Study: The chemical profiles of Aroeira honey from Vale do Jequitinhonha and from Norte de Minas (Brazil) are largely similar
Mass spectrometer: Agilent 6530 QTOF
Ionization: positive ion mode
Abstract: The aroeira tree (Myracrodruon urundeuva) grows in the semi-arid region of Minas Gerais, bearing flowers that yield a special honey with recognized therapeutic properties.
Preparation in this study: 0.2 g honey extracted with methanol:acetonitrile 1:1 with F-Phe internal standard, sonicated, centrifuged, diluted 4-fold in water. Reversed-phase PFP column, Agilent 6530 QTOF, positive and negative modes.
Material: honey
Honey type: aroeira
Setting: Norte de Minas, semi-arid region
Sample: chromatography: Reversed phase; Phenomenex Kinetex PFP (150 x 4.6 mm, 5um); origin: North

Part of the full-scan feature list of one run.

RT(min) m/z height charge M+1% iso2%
2.09 214.913 3.2e3 1 17 -
2.09 234.935 3.1e3 - - -
2.09 110.960 3.0e3 - - -
2.09 128.024 3.0e3 - - -
2.09 176.929 2.8e3 - - -
2.09 213.960 2.7e3 - - -
2.09 100.954 2.4e3 - - -
2.09 129.022 2.4e3 - - -
2.09 188.916 2.3e3 - - -
2.09 393.298 2.2e3 1 38 -
2.09 129.003 2.2e3 - - -
2.09 175.932 2.0e3 - - -
2.09 174.967 2.0e3 - - -
2.09 223.989 2.0e3 - - -
2.09 164.903 1.9e3 - - -
2.09 154.967 1.9e3 - - -
2.09 140.965 1.9e3 - - -
2.09 156.959 1.6e3 - - -
2.09 317.019 1.5e3 - - -
2.09 144.057 1.3e3 - - -
2.09 140.913 1.2e3 - - -
2.09 103.975 1.1e3 - - -
2.09 143.001 1.1e3 - - -
2.09 194.929 1.1e3 - - -
2.09 206.882 1.0e3 - - -
2.10 188.911 2.3e3 - - -
2.10 102.976 1.9e3 - - -
2.10 181.902 1.9e3 - - -
2.10 143.017 1.8e3 - - -
2.10 204.884 1.6e3 - - -
2.10 156.963 1.5e3 - - -
2.10 180.901 1.3e3 - - -
2.10 115.024 1.2e3 - - -
2.10 232.946 1.2e3 - - -
2.10 151.029 1.1e3 - - -
2.11 242.944 4.4e3 - - -
2.11 146.959 3.5e3 - - -
2.11 244.942 1.9e3 - - -
2.11 143.968 1.8e3 - - -
2.11 155.019 1.6e3 - - -
2.11 125.008 1.1e3 - - -
2.11 143.970 2.2e3 - - -
2.11 109.944 1.5e3 - - -
2.11 347.132 1.4e3 - - -
2.11 192.931 1.4e3 - - -
2.11 145.014 1.3e3 - - -
2.11 172.874 1.3e3 - - -
2.12 239.017 1.3e3 - - -
2.13 167.031 1.5e3 - - -
2.13 329.170 1.3e3 - - -
2.14 250.085 1.3e3 - - -
2.15 140.956 2.1e3 - - -
2.15 353.305 1.4e3 - - -
2.15 193.929 1.3e3 - - -
2.15 134.892 1.2e3 - - -
2.16 216.124 1.2e3 - - -
2.16 274.140 1.9e3 - - -
2.16 122.054 1.5e3 - - -
2.16 134.942 1.2e3 - - -
2.17 122.966 1.5e3 - - -
2.17 419.316 1.4e3 - - -
2.17 198.932 1.4e3 - - -
2.17 111.043 1.3e3 - - -
2.18 381.144 2.2e3 - - -
2.18 118.086 2.1e3 - - -
2.18 111.046 1.2e3 - - -
2.18 392.287 1.1e3 - - -
2.19 138.964 3.0e3 - - -
2.19 203.052 2.0e3 - - -
2.21 130.007 1.4e3 - - -
2.21 409.271 2.8e3 1 37 -
2.21 457.271 2.5e3 - - -
2.21 565.347 1.5e3 - - -
2.21 345.148 1.1e3 - - -
2.21 579.361 1.0e3 - - -
2.23 190.912 1.4e3 - - -
2.24 280.819 5.2e3 - - -
2.24 336.844 3.8e3 - - -
2.24 282.816 3.4e3 - - -
2.24 124.923 3.4e3 - - -
2.24 292.846 3.3e3 - - -
2.24 264.844 3.2e3 - - -
2.24 212.851 3.0e3 - - -
2.24 442.794 2.1e3 - - -
2.24 458.772 1.5e3 - - -
2.24 270.789 1.3e3 - - -
2.24 272.978 1.2e3 - - -
2.24 516.727 1.1e3 - - -
2.25 272.787 1.2e3 - - -
2.26 431.238 1.6e3 - - -
2.28 144.066 2.5e3 - - -
2.28 246.098 2.3e3 - - -
2.28 356.085 1.9e3 - - -
2.29 288.109 3.0e3 - - -
2.30 156.077 4.8e3 - - -
2.30 190.098 2.9e3 - - -
2.30 266.123 2.5e3 - - -
2.30 114.056 2.1e3 - - -
2.30 241.944 2.0e3 - - -
2.30 340.112 1.8e3 - - -
